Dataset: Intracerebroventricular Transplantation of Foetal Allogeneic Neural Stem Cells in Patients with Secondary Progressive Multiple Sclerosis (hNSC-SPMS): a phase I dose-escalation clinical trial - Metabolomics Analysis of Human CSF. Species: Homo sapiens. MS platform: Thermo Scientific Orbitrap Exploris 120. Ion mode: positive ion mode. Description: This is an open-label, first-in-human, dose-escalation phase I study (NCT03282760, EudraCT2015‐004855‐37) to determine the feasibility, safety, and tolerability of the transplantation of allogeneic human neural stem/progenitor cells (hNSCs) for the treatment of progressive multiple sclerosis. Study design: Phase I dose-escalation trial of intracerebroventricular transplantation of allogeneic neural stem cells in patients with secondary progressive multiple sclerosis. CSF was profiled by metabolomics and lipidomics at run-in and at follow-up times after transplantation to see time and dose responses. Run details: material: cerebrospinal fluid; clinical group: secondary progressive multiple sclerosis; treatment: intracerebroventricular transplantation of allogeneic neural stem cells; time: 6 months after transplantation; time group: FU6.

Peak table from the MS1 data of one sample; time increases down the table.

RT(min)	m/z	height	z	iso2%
3.78	837.6205	4.8e4	-	-
3.79	832.5835	6.6e5	1	29
3.79	872.8320	2.3e5	-	-
3.79	88.1122	1.9e5	-	-
3.79	783.0692	1.9e5	-	-
3.79	413.8851	1.6e5	-	-
3.79	345.8976	1.5e5	-	-
3.79	481.8728	1.3e5	-	-
3.79	594.1585	1.3e5	-	-
3.79	948.8150	1.3e5	-	-
3.79	816.5885	1.3e5	-	-
3.79	835.6671	1.1e5	1	-
3.79	790.5730	1.1e5	-	-
3.79	813.6854	9.5e4	1	-
3.79	149.0449	9.4e4	-	-
3.79	785.6533	9.3e4	-	-
3.79	753.5885	9.3e4	-	-
3.79	256.2635	8.0e4	-	-
3.79	731.6066	8.0e4	-	-
3.79	812.8393	7.9e4	-	-
3.79	907.3283	7.0e4	-	-
3.79	807.6354	6.4e4	-	-
3.79	902.5844	5.5e4	-	-
3.79	931.2277	4.8e4	-	-
3.79	174.0292	4.7e4	-	-
3.79	521.1185	5.3e5	1	30
3.79	811.6048	3.4e5	-	-
3.79	277.9101	1.5e5	-	-
3.79	768.5913	1.4e5	-	-
3.79	317.9026	1.4e5	-	-
3.79	118.1228	1.2e5	-	-
3.79	789.6192	1.1e5	-	-
3.79	549.8603	1.0e5	-	-
3.79	480.1574	1.0e5	-	-
3.79	248.1637	9.3e4	-	-
3.79	391.2844	8.7e4	-	-
3.79	734.5703	8.4e4	-	-
3.79	281.2476	6.8e4	-	-
3.79	105.9538	6.5e5	-	-
3.79	649.1248	5.0e5	1	41
3.79	350.1151	4.7e5	-	-
3.79	230.1400	4.3e5	-	-
3.79	145.9796	3.7e5	-	-
3.79	213.1418	2.5e5	-	-
3.79	165.1135	1.8e5	-	-
3.79	147.9774	1.7e5	-	-
3.79	611.1977	1.2e5	-	-
3.80	355.8764	6.3e5	-	-
3.80	131.0339	3.2e5	-	-
3.80	130.1591	2.7e5	-	-
3.80	332.9112	7.2e5	-	-
3.80	203.0218	6.1e5	-	-
3.80	291.8847	6.0e5	-	-
3.80	145.9544	5.8e5	-	-
3.80	117.5301	5.2e5	-	-
3.80	302.9162	5.1e5	-	-
3.80	95.0439	4.6e5	-	-
3.80	123.0405	4.2e5	-	-
3.80	421.7662	3.9e5	-	-
3.80	411.7587	3.8e5	-	-
3.80	312.9430	2.8e5	-	-
3.80	405.8243	2.7e5	-	-
3.80	331.9142	2.7e5	-	-
3.80	860.5105	2.7e5	-	-
3.80	211.0106	2.7e5	-	-
3.80	83.0376	2.4e5	-	-
3.80	187.9813	2.1e5	-	-
3.80	415.2613	1.8e5	-	-
3.81	196.0168	7.1e5	-	-
3.81	119.5280	7.1e5	-	-
3.81	187.9997	6.9e5	-	-
3.81	420.2656	6.9e5	-	-
3.81	271.9165	6.7e5	-	-
3.81	200.9957	6.7e5	-	-
3.81	130.0350	6.5e5	-	-
3.81	413.7798	6.4e5	-	-
3.81	296.0380	6.3e5	-	-
3.81	359.8187	6.3e5	-	-
3.81	158.9861	6.2e5	-	-
3.81	142.9912	6.0e5	-	-
3.81	118.0294	6.0e5	-	-
3.81	131.0351	5.7e5	-	-
3.81	157.9738	5.7e5	-	-
3.81	246.8621	5.0e5	-	-
3.81	139.0410	5.0e5	-	-
3.81	77.5004	4.9e5	-	-
3.81	133.5301	4.8e5	-	-
3.81	169.9773	4.8e5	-	-
3.81	494.2303	4.7e5	2	-
3.81	185.9970	4.5e5	-	-
3.81	183.9822	4.5e5	-	-
3.81	424.7667	4.4e5	2	-
3.81	175.4918	4.4e5	-	-
3.81	100.9320	4.1e5	-	-
3.81	143.9809	3.9e5	-	-
3.81	307.8997	3.9e5	-	-
3.81	432.2656	3.7e5	-	-
3.81	113.5280	3.7e5	-	-
3.81	133.0330	3.7e5	-	-
3.81	78.9991	3.6e5	-	-
3.81	92.5036	3.4e5	-	-
3.81	204.0203	3.3e5	-	-
3.81	177.9813	3.2e5	-	-
3.81	208.0152	3.1e5	-	-
3.81	505.7294	3.1e5	-	-
3.81	122.9640	3.0e5	-	-
3.81	83.5359	3.0e5	-	-
3.81	419.7660	3.0e5	-	-
3.81	154.4857	2.7e5	-	-
3.81	303.9042	2.6e5	-	-
3.81	384.3252	2.4e5	-	-
3.81	222.0324	2.1e5	-	-
3.81	427.7962	2.0e5	-	-
3.81	197.0008	1.9e5	-	-
3.81	429.0888	1.9e5	-	-
3.81	117.9596	6.0e5	-	-
3.81	157.9885	5.5e5	-	-
3.81	108.5178	4.5e5	-	-
3.81	248.1476	4.4e5	-	-
3.81	428.7706	4.3e5	-	-
3.81	228.0075	4.1e5	-	-
3.81	413.2667	3.9e5	-	-
3.81	143.9968	3.9e5	-	-
3.81	317.8896	3.9e5	-	-
3.81	113.5185	3.8e5	-	-
3.81	129.5357	3.6e5	-	-
3.81	201.9909	3.6e5	-	-
3.81	412.7773	3.6e5	-	-
3.81	445.7716	3.6e5	-	-
3.81	335.9127	3.4e5	-	-
3.81	478.3295	3.3e5	-	-
3.81	315.8905	3.2e5	-	-
3.81	120.5257	3.1e5	-	-
3.81	480.2236	2.9e5	-	-
3.81	69.9937	2.9e5	-	-
3.81	556.1729	2.8e5	-	-
3.81	70.0126	2.7e5	-	-
3.81	313.9289	2.7e5	-	-
3.81	354.9322	2.6e5	-	-
3.81	400.7665	2.5e5	-	-
3.81	493.2314	2.4e5	-	-
3.81	132.0322	2.3e5	-	-
3.81	505.2313	2.3e5	-	-
3.81	131.0234	2.2e5	-	-
3.81	133.9747	2.0e5	-	-
3.81	406.7759	1.8e5	-	-
3.81	155.9746	1.7e5	-	-
3.82	103.0110	7.0e5	-	-
3.82	94.0057	6.6e5	-	-
3.82	213.0113	6.6e5	-	-
3.82	339.9081	5.7e5	-	-
3.82	115.5174	5.6e5	-	-
3.82	95.0028	5.6e5	-	-
3.82	116.5167	5.4e5	-	-
3.82	132.9551	5.0e5	-	-
3.82	484.7181	4.7e5	-	-
3.82	155.9873	4.2e5	-	-
3.82	217.0071	4.0e5	-	-
3.82	112.5167	3.9e5	-	-
3.82	125.5356	3.9e5	-	-
3.82	213.9462	3.8e5	-	-
3.82	346.9007	3.8e5	-	-
3.82	186.0003	3.6e5	-	-
3.82	537.1498	3.6e5	-	-
3.82	357.3014	3.0e5	-	-
3.82	812.6166	2.9e5	1	-
3.82	161.9952	2.9e5	-	-
3.82	413.7559	2.6e5	-	-
3.82	129.9790	2.6e5	-	-
3.82	348.8992	2.6e5	-	-
3.82	91.0277	2.5e5	-	-
3.82	81.9959	2.4e5	-	-
3.82	82.9944	2.4e5	-	-
3.82	456.1682	2.4e5	-	-
3.82	595.1557	2.4e5	-	-
3.82	96.0036	2.3e5	-	-
3.82	479.7232	2.2e5	-	-
3.82	310.9106	1.9e5	-	-
3.82	160.9696	1.8e5	-	-
3.82	224.9918	1.7e5	-	-
3.82	107.9600	1.7e5	-	-
3.82	408.0658	1.5e5	-	-
3.82	206.0205	6.0e5	-	-
3.82	162.9845	5.4e5	-	-
3.82	215.0082	4.5e5	-	-
3.82	123.9549	4.4e5	-	-
3.82	399.7697	4.0e5	2	-
3.82	134.9540	3.8e5	-	-
3.82	120.0257	3.8e5	-	-
3.82	104.0094	3.8e5	-	-
3.82	122.5249	3.6e5	-	-
3.82	148.9688	3.6e5	-	-
3.82	407.0663	3.0e5	-	-
3.82	239.2370	2.8e5	-	-
3.82	91.0013	2.7e5	-	-
3.82	150.9958	2.2e5	-	-
3.82	338.3418	2.1e5	-	-
3.82	333.5477	2.0e5	-	-
3.82	427.2975	2.0e5	-	-
3.82	105.0088	1.7e5	-	-
